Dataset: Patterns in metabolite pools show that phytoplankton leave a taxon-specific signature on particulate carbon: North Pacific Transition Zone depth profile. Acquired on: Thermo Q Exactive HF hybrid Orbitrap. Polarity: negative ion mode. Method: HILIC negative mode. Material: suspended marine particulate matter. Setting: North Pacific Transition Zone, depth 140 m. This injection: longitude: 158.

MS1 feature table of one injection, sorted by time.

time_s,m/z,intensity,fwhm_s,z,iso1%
5,82.029,3.9e5,10,-,-
5,72.008,3.8e5,10,-,-
5,157.051,3.4e5,9,-,-
5,162.893,3.0e5,10,-,-
5,100.039,2.8e5,27,-,-
5,96.008,2.2e5,4,-,-
7,88.003,3.9e5,13,-,-
7,115.003,2.5e5,8,-,-
7,114.019,2.2e5,12,-,-
8,94.913,1.8e5,10,-,-
8,87.019,1.7e5,10,-,-
9,206.047,3.5e5,28,-,-
9,227.629,2.4e5,14,-,-
9,60.975,1.5e5,9,-,-
9,336.328,1.4e5,5,-,-
10,61.998,2.2e5,8,-,-
10,250.037,2.0e5,19,-,-
10,272.019,1.6e5,16,-,-
11,61.002,4.3e5,7,-,-
12,98.024,2.4e5,23,-,-
12,61.027,2.1e5,6,-,-
12,132.056,2.0e5,15,-,-
12,123.055,1.9e5,8,-,-
12,134.035,9.3e4,8,-,-
13,112.998,3.3e5,25,-,-
13,60.980,2.0e5,9,-,-
13,213.073,1.2e5,6,-,-
14,61.036,2.8e5,20,-,-
15,61.027,2.8e5,14,-,-
16,238.109,1.7e5,8,-,-
17,180.958,1.0e5,11,-,-
17,127.039,7.6e4,14,-,-
18,428.837,1.4e5,10,-,-
20,96.008,1.4e5,25,-,-
20,227.625,2.3e5,7,-,-
20,61.010,2.2e5,17,-,-
22,61.027,3.5e5,12,-,-
22,60.974,2.7e5,19,-,-
23,171.066,1.2e5,19,-,-
23,128.035,9.7e4,5,-,-
24,125.899,2.2e5,24,-,-
24,81.045,1.4e5,10,-,-
24,95.979,1.4e5,14,-,-
25,61.998,2.0e5,12,-,-
25,82.029,1.6e5,17,-,-
26,60.957,3.3e5,26,-,-
26,89.023,1.3e5,10,-,-
27,227.621,2.1e5,8,-,-
27,238.109,1.7e5,48,-,-
31,60.974,2.0e5,32,-,-
31,99.925,1.4e5,9,-,-
31,215.074,9.4e4,14,-,-
32,226.054,1.9e5,13,-,-
32,256.086,1.8e5,52,-,-
34,160.911,1.1e5,11,-,-
35,117.091,1.4e5,31,-,-
35,130.930,1.3e5,12,-,-
36,302.035,9.9e4,10,-,-
38,125.899,2.1e5,15,-,-
38,61.998,1.9e5,6,-,-
39,336.328,1.1e5,5,-,-
40,227.615,2.0e5,14,-,-
41,158.008,1.6e5,34,-,-
42,60.979,1.6e5,16,-,-
42,95.979,1.4e5,11,-,-
43,154.087,1.4e5,24,-,-
44,171.066,1.4e5,13,-,-
44,71.013,1.2e5,9,-,-
46,60.980,2.3e5,8,-,-
46,91.029,2.0e5,17,-,-
46,111.019,8.5e4,11,-,-
47,102.055,1.5e5,25,-,-
47,79.956,1.4e5,11,-,-
48,138.019,1.0e5,24,-,-
49,227.611,2.0e5,14,-,-
49,100.039,1.2e5,15,-,-
50,167.053,1.2e5,7,-,-
51,81.045,1.9e5,17,-,-
51,158.008,1.7e5,29,-,-
51,99.925,1.0e5,7,-,-
52,125.899,2.1e5,43,-,-
53,213.073,1.4e5,40,-,-
53,110.035,9.6e4,4,-,-
55,60.968,3.0e5,8,-,-
55,112.985,1.5e5,16,-,-
55,110.024,8.9e4,11,-,-
55,227.202,1.6e5,33,-,-
57,256.237,1.9e5,72,-,-
57,116.906,1.3e5,13,-,-
58,117.091,1.2e5,36,-,-
59,227.606,2.2e5,30,-,-
59,158.911,1.5e5,50,-,-
59,210.059,1.1e5,20,-,-
60,61.028,2.4e5,11,-,-
60,272.019,1.1e5,9,-,-
61,72.992,1.8e5,33,-,-
61,284.268,1.7e5,92,-,-
62,61.018,3.8e5,17,-,-
62,60.974,2.3e5,30,-,-
62,61.009,2.2e5,11,-,-
63,205.867,3.5e5,51,-,-
66,154.087,1.5e5,38,-,-
66,246.058,1.1e5,14,-,-
66,140.965,9.4e4,10,-,-
67,101.035,2.5e5,41,-,-
67,116.906,1.0e5,11,-,-
68,61.036,3.8e5,52,-,-
69,61.002,3.6e5,17,-,-
70,123.055,1.5e5,14,-,-
70,99.925,1.1e5,7,-,-
71,104.042,1.0e5,25,-,-
73,336.328,1.2e5,13,-,-
73,119.034,8.9e4,11,-,-
74,157.050,1.5e5,31,-,-
74,101.023,1.2e5,10,-,-
75,60.975,2.2e5,33,-,-
76,184.007,1.6e5,10,-,-
78,115.939,1.2e5,15,-,-
79,102.055,1.2e5,10,-,-
79,144.975,1.0e5,5,-,-
80,158.008,1.4e5,35,-,-
82,120.056,2.7e5,6,-,-
82,123.055,2.6e5,4,-,-
82,100.039,2.1e5,57,-,-
82,81.045,2.0e5,50,-,-
82,124.051,1.8e5,31,-,-
82,171.066,1.6e5,17,-,-
82,95.024,1.3e5,9,-,-
82,130.930,1.3e5,16,-,-
84,61.003,3.1e5,17,-,-
84,348.870,1.5e5,54,-,-
85,61.998,2.0e5,10,-,-
85,78.918,1.9e5,50,-,-
85,114.019,1.1e5,7,-,-
85,134.894,9.4e4,5,-,-
86,227.597,2.2e5,21,-,-
86,210.059,9.1e4,7,-,-
87,249.977,4.3e5,101,-,-
87,112.985,1.0e5,10,-,-
87,273.950,1.0e5,4,-,-
88,140.965,1.2e5,19,-,-
88,60.974,1.7e5,41,-,-
88,89.023,1.6e5,8,-,-
89,76.969,1.7e5,81,-,-
89,311.169,1.4e5,4,-,-
90,297.153,1.8e5,4,-,-
90,143.034,1.7e5,109,-,-
91,95.979,1.4e5,14,-,-
92,61.027,3.4e5,22,-,-
92,239.060,1.5e5,6,-,-
92,249.970,1.4e5,22,-,-
92,165.040,1.2e5,11,-,-
92,114.019,1.0e5,9,-,-
94,277.145,1.6e5,5,-,-
96,338.239,2.4e5,8,-,-
96,82.029,1.7e5,9,-,-
96,273.150,9.6e4,4,-,-
96,116.906,9.3e4,7,-,-
97,289.145,1.9e5,4,-,-
97,130.930,1.2e5,14,-,-
98,199.170,2.1e5,6,-,-
98,60.979,1.7e5,9,-,-
98,118.903,1.2e5,11,-,-
99,247.134,3.8e5,5,-,-
99,125.899,2.2e5,15,-,-
99,213.073,1.3e5,18,-,-
101,61.027,3.0e5,28,-,-
101,263.129,2.2e5,5,-,-
101,187.134,2.1e5,5,-,-
101,233.119,1.9e5,4,-,-
101,124.051,1.4e5,13,-,-
102,382.265,2.3e5,5,-,-
102,61.010,1.6e5,8,-,-
102,370.229,1.1e5,11,-,-
103,249.114,1.8e5,4,-,-
104,354.234,2.3e5,11,-,-
104,96.976,8.6e4,14,-,-
105,173.118,3.6e5,5,-,-
105,221.118,2.3e5,5,-,-
105,227.595,1.8e5,7,-,-
106,284.268,1.9e5,45,-,-
106,165.040,1.8e5,6,-,-
106,117.928,1.1e5,18,-,-
107,212.835,2.7e5,20,-,-
107,177.092,2.0e5,4,-,-
107,132.867,1.0e5,6,-,-
108,125.899,2.2e5,30,-,-
108,79.956,9.6e4,8,-,-
109,238.109,2.2e5,34,-,-
109,183.004,1.2e5,4,-,-
110,207.102,3.9e5,6,-,-
110,227.591,2.4e5,50,-,-
110,114.019,7.7e4,7,-,-
111,82.029,1.2e5,6,-,-
112,61.010,1.9e5,15,-,-
112,101.023,1.4e5,35,-,-
112,159.102,1.4e5,7,-,-
112,88.003,1.4e5,35,-,-
113,61.009,1.8e5,14,-,-
113,171.066,1.2e5,9,-,-
